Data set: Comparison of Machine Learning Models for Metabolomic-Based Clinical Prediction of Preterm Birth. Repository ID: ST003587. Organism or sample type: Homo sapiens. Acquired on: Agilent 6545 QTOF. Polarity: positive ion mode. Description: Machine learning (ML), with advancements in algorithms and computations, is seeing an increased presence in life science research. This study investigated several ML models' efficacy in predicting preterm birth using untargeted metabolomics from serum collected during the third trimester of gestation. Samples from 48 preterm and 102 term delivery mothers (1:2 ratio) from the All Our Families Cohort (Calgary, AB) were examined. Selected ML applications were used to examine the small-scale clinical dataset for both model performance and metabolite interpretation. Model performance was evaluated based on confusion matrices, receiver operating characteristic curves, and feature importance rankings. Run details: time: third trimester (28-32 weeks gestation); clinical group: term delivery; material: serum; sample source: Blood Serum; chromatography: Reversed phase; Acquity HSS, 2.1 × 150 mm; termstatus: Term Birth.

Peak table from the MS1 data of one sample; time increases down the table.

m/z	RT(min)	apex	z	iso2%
198.185	9.10	8.6e2	-	-
500.637	9.10	5.6e2	-	-
220.167	9.10	5.3e2	-	-
514.393	9.10	1.0e3	1	-
455.284	9.10	7.1e2	-	-
190.159	9.11	1.5e3	1	-
219.137	9.11	5.9e2	-	-
241.119	9.12	6.3e2	-	-
274.179	9.13	1.3e3	-	-
637.393	9.13	9.4e2	-	-
443.290	9.13	6.9e2	-	-
451.803	9.13	1.2e3	-	-
329.171	9.13	5.1e2	-	-
323.149	9.14	1.2e3	-	-
556.349	9.14	1.0e3	-	-
307.223	9.14	8.0e2	-	-
122.096	9.14	7.5e2	-	-
278.638	9.15	1.8e3	2	-
497.270	9.15	5.7e2	-	-
473.144	9.15	5.4e2	-	-
344.314	9.16	9.1e2	-	-
556.850	9.16	5.5e2	-	-
429.790	9.17	1.2e3	2	-
841.547	9.17	9.8e2	1	-
494.322	9.17	9.0e2	-	-
335.218	9.17	5.1e2	-	-
540.304	9.17	1.8e3	1	-
470.367	9.17	8.2e2	-	-
335.161	9.18	3.2e3	1	-
303.192	9.18	1.6e3	-	-
425.213	9.18	1.6e3	-	-
421.277	9.18	7.5e2	-	-
615.380	9.18	1.4e3	1	-
275.161	9.18	6.7e2	-	-
259.166	9.19	6.4e2	-	-
408.279	9.19	5.3e2	-	-
411.258	9.20	6.8e2	-	-
485.962	9.20	5.5e2	-	-
290.638	9.20	1.1e3	2	-
564.304	9.21	1.5e3	1	-
365.171	9.22	1.2e3	-	-
495.189	9.22	7.5e2	-	-
797.521	9.22	2.1e3	-	-
427.267	9.22	1.4e3	-	-
407.777	9.22	1.1e3	-	-
483.225	9.22	1.0e3	-	-
399.264	9.22	7.5e2	-	-
191.179	9.22	6.6e2	-	-
695.437	9.22	5.6e2	-	-
242.116	9.23	3.6e3	2	-
324.141	9.23	9.8e2	-	-
462.303	9.23	7.7e2	-	-
615.882	9.23	7.4e2	-	-
534.335	9.23	8.8e2	-	-
489.242	9.23	8.8e2	-	-
249.145	9.23	8.3e2	-	-
319.187	9.23	6.2e2	-	-
235.167	9.24	2.5e3	-	-
798.524	9.24	7.5e2	-	-
385.196	9.24	6.4e2	-	-
593.367	9.24	1.8e3	2	-
293.208	9.24	1.8e3	-	-
315.192	9.24	5.8e2	-	-
471.287	9.24	5.0e2	-	-
306.263	9.25	3.5e3	1	-
410.757	9.25	2.3e3	-	-
511.286	9.25	8.5e2	-	-
397.254	9.26	1.5e3	1	-
590.889	9.27	5.8e2	-	-
439.228	9.28	3.2e3	1	9
227.200	9.28	1.4e3	-	-
754.498	9.28	1.4e3	-	-
512.322	9.28	7.0e2	-	-
385.764	9.28	5.6e2	-	-
564.010	9.28	5.3e2	-	-
569.378	9.28	5.2e2	-	-
186.185	9.29	3.4e3	1	-
208.167	9.29	6.2e2	-	-
571.354	9.29	2.7e3	2	-
310.200	9.29	1.8e3	-	-
305.207	9.29	8.5e2	-	-
673.422	9.29	6.5e2	-	-
651.910	9.29	5.3e2	-	-
561.360	9.29	5.2e2	-	-
358.257	9.30	6.1e2	-	-
313.200	9.30	5.2e2	-	-
381.260	9.30	3.1e3	1	-
279.098	9.30	2.0e3	1	-
295.189	9.30	9.4e2	-	-
568.876	9.30	6.7e2	-	-
265.178	9.30	6.5e2	-	-
572.357	9.30	6.0e2	-	-
199.169	9.31	5.6e2	-	-
490.309	9.31	5.2e2	2	-
325.197	9.31	3.6e3	-	-
379.171	9.32	6.8e2	-	-
148.580	9.32	6.0e2	-	-
651.409	9.33	7.4e2	-	-
111.116	9.33	5.3e2	-	-
495.966	9.33	5.2e2	-	-
748.539	9.33	5.0e2	-	-
516.305	9.34	2.2e3	1	-
266.639	9.35	1.9e3	2	-
546.863	9.35	9.7e2	-	-
315.192	9.35	5.6e2	-	-
366.229	9.36	1.4e3	2	-
524.850	9.36	1.4e3	-	-
629.395	9.37	7.8e2	-	-
550.344	9.37	7.4e2	-	-
261.181	9.37	5.5e2	-	-
326.195	9.38	1.1e3	-	-
365.171	9.38	1.1e3	-	-
528.332	9.38	9.1e2	-	-
538.349	9.38	5.2e2	-	-
335.161	9.38	3.1e3	-	-
354.226	9.38	1.2e3	1	-
547.365	9.38	6.8e2	-	-
317.207	9.38	5.5e2	-	-
525.351	9.39	7.8e2	2	-
511.286	9.39	8.0e2	-	-
363.176	9.39	5.2e2	-	-
415.210	9.40	1.0e3	1	-
353.229	9.40	8.4e2	-	-
516.336	9.40	7.4e2	2	-
329.207	9.41	1.3e3	-	-
704.513	9.41	6.7e2	-	-
607.383	9.42	7.2e2	2	-
439.261	9.42	5.6e2	-	-
534.660	9.42	5.2e2	3	-
466.615	9.43	7.5e2	-	-
439.228	9.44	1.7e3	1	-
186.185	9.44	1.2e3	-	-
349.197	9.44	8.3e2	-	-
688.427	9.44	5.7e2	2	-
494.826	9.44	5.7e2	-	-
503.339	9.44	9.3e2	2	-
481.291	9.44	6.0e2	-	-
276.195	9.45	3.5e3	1	-
298.200	9.45	6.9e2	-	-
291.155	9.45	9.0e2	-	-
451.939	9.45	6.3e2	-	-
201.976	9.45	5.8e2	-	-
485.145	9.46	8.1e2	-	-
478.291	9.46	7.8e2	-	-
281.173	9.47	6.2e2	-	-
519.985	9.47	5.3e2	-	-
502.837	9.47	1.7e3	-	-
472.310	9.47	1.1e3	-	-
367.207	9.47	7.9e2	-	-
326.231	9.47	5.7e2	-	-
466.949	9.48	5.6e2	-	-
660.487	9.49	9.4e2	-	-
325.176	9.49	7.2e2	-	-
337.103	9.50	2.1e3	1	-
387.270	9.50	1.2e3	-	-
333.166	9.50	5.0e2	-	-
480.824	9.50	2.1e3	2	-
666.916	9.51	6.1e2	2	-
437.263	9.51	5.0e2	3	-
249.182	9.51	1.9e3	-	-
585.370	9.51	6.7e2	2	-
641.923	9.51	5.9e2	-	-
317.171	9.52	2.2e3	1	-
359.218	9.52	1.2e3	-	-
473.309	9.52	5.1e2	-	-
368.114	9.52	1.3e3	-	-
346.132	9.52	1.1e3	1	64
370.111	9.52	8.3e2	-	-
319.189	9.52	5.5e2	-	-
616.461	9.53	1.1e3	-	-
239.127	9.53	8.8e2	-	-
484.305	9.54	1.3e3	-	-
233.151	9.54	9.3e2	-	-
311.197	9.54	7.8e2	-	-
288.632	9.54	7.6e2	2	-
644.401	9.54	1.6e3	-	-
279.156	9.55	1.4e3	-	-
472.813	9.55	6.0e2	-	-
604.290	9.55	5.4e2	-	-
504.304	9.55	8.3e2	-	-
482.323	9.56	1.9e3	-	-
644.903	9.56	1.1e3	-	-
200.200	9.56	8.7e2	-	-
283.187	9.56	8.1e2	-	-
260.638	9.56	6.5e2	2	-
209.152	9.56	5.2e2	-	-
622.890	9.57	1.5e3	-	-
462.292	9.57	1.2e3	-	-
357.277	9.57	1.0e3	-	-
568.337	9.57	7.4e2	-	-
450.297	9.58	1.1e3	2	-
566.319	9.59	1.9e3	1	-
291.646	9.59	1.6e3	2	-
899.589	9.59	9.1e2	-	-
373.197	9.59	7.1e2	-	-
458.811	9.59	2.2e3	2	-
619.910	9.59	9.0e2	-	-
622.389	9.60	2.5e3	1	-
563.357	9.60	5.2e2	2	-
299.181	9.61	5.4e2	-	-
